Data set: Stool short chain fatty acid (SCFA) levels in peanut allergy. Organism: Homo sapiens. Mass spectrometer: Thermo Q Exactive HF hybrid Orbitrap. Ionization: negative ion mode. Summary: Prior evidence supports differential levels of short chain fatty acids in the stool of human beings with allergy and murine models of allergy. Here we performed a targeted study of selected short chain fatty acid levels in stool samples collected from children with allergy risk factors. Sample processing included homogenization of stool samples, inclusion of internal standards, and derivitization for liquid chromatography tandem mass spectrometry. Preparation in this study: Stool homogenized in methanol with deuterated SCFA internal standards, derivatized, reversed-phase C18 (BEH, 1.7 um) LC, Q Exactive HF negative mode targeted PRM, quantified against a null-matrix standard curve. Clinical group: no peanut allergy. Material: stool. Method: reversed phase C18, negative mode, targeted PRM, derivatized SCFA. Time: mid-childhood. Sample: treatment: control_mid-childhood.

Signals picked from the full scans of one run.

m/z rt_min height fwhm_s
352.9885 9.85 7.2e3 5
382.9958 9.85 6.9e3 2
219.0085 9.85 6.3e3 3
316.0944 9.85 2.5e4 3
321.1210 9.85 1.9e4 3
388.0248 9.85 1.9e4 3
273.0010 9.85 1.2e4 19
216.9929 9.85 1.1e4 43
197.0605 9.85 1.0e4 2
370.9749 9.85 8.7e3 2
495.0297 9.86 8.5e3 19
367.0405 9.86 7.7e3 10
404.9821 9.86 7.5e3 2
429.0011 9.86 7.3e3 2
154.9180 9.86 6.1e3 4
199.0015 9.86 5.8e3 3
275.1154 9.86 1.6e4 3
155.8735 9.86 9.3e3 69
367.9881 9.86 8.9e3 1
239.0148 9.86 8.8e3 48
242.8750 9.86 8.7e3 7
246.1642 9.86 8.6e3 2
405.0012 9.86 7.7e3 2
477.0389 9.86 7.5e3 25
384.0823 9.86 7.2e3 2
254.8925 9.86 6.4e3 2
228.9637 9.86 9.5e3 5
449.2768 9.86 7.0e3 1
312.2483 9.86 6.7e3 2
359.9990 9.86 6.3e3 7
392.0054 9.87 8.8e3 18
383.0521 9.87 8.2e3 4
254.9901 9.87 1.0e4 28
160.8414 9.87 9.0e3 21
318.8755 9.87 7.9e3 5
236.7591 9.87 7.4e3 4
180.8992 9.87 7.2e3 4
449.0243 9.87 6.5e3 2
285.0372 9.88 1.1e4 44
379.0044 9.88 7.7e3 13
184.9182 9.88 7.2e3 5
435.0287 9.88 6.1e3 1
221.9029 9.88 8.0e3 3
417.0380 9.88 6.5e3 2
235.9907 9.89 1.5e4 5
224.9793 9.89 1.0e4 14
311.8341 9.89 9.3e3 37
184.8952 9.89 6.7e3 3
393.0203 9.89 6.3e3 2
327.9746 9.89 8.5e3 28
406.0209 9.89 6.9e3 3
274.9930 9.89 6.8e3 1
185.0064 9.89 6.7e3 2
162.8385 9.89 6.6e3 5
259.8566 9.89 5.8e3 2
322.9778 9.90 1.2e4 23
251.0316 9.90 8.1e3 11
219.8455 9.90 7.3e3 4
171.0658 9.90 6.5e3 2
283.9474 9.90 6.1e3 3
295.0218 9.90 9.4e3 41
251.0515 9.90 8.6e3 11
166.0504 9.90 8.3e3 8
153.8679 9.90 7.3e3 8
396.9950 9.90 6.4e3 2
264.1187 9.90 2.5e4 3
310.1243 9.91 2.3e4 3
257.0257 9.91 8.0e3 2
298.8879 9.91 7.4e3 8
250.1453 9.91 6.6e3 1
297.0372 9.91 1.1e4 49
185.0275 9.91 6.7e3 2
243.9472 9.92 7.2e3 4
192.8902 9.92 5.7e3 3
174.9977 9.92 8.5e3 5
154.9275 9.92 7.3e3 3
375.2397 9.92 7.2e3 2
174.9147 9.92 6.8e3 2
197.0029 9.92 6.2e3 2
215.0136 9.92 6.1e3 5
217.8540 9.92 5.9e3 2
405.0013 9.93 7.1e3 3
168.0297 9.93 6.3e3 3
352.9887 9.93 6.8e3 5
429.0012 9.93 6.7e3 3
304.9179 9.93 6.0e3 3
261.0998 9.94 9.9e3 3
307.1055 9.94 9.9e3 3
375.0092 9.94 6.1e3 3
230.9886 9.94 7.6e3 7
257.0257 9.94 5.8e3 1
336.1765 9.95 1.7e4 6
449.0239 9.95 8.2e3 5
316.9871 9.95 8.0e3 11
328.1311 9.95 7.8e3 1
187.0384 9.95 5.7e3 2
164.8950 9.95 5.6e3 3
208.0727 9.95 7.8e3 13
439.0035 9.95 6.7e3 2
234.1583 9.95 6.6e3 4
